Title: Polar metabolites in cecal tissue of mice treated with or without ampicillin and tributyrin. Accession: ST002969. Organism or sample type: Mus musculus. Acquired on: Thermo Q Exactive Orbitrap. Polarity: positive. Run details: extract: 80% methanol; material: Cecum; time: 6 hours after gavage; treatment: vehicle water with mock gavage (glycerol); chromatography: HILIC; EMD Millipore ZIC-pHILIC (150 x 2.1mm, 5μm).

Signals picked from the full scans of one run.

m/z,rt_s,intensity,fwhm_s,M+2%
482.171,1009,1.1e5,17,-
100.039,1010,9.9e4,181,-
414.884,1010,4.8e4,27,-
72.982,1012,1.3e5,12,-
87.055,1012,6.8e4,175,-
205.118,1014,5.0e5,17,-
115.069,1014,1.6e5,121,-
243.158,1014,7.1e4,21,-
126.066,1014,5.0e4,150,-
684.256,1014,1.8e5,15,8
689.211,1014,1.8e5,17,8
562.155,1014,9.0e4,15,5
705.185,1014,6.5e4,17,12
130.050,1016,2.1e5,13,-
158.081,1016,5.6e4,177,-
357.934,1016,4.8e4,35,-
180.087,1016,4.6e4,99,-
72.983,1018,1.1e5,10,-
631.150,1018,5.7e4,17,-
261.037,1020,7.5e4,25,-
166.086,1020,6.4e4,183,-
329.098,1022,3.3e5,17,-
273.037,1022,7.7e4,15,-
202.647,1022,6.2e4,19,-
708.359,1022,1.0e5,21,-
708.109,1022,6.9e4,21,-
277.199,1024,1.0e5,171,-
298.187,1024,6.2e4,23,-
240.925,1024,4.8e4,25,-
106.086,1025,2.7e5,121,-
240.142,1027,1.0e5,171,-
529.987,1028,2.3e5,19,3
545.959,1028,1.2e5,19,9
191.066,1029,1.4e5,17,-
213.094,1029,5.5e4,95,-
309.095,1031,9.2e4,83,-
291.130,1033,3.7e5,17,-
304.162,1033,6.3e4,15,-
422.036,1035,2.5e5,17,-
405.010,1035,2.3e5,19,-
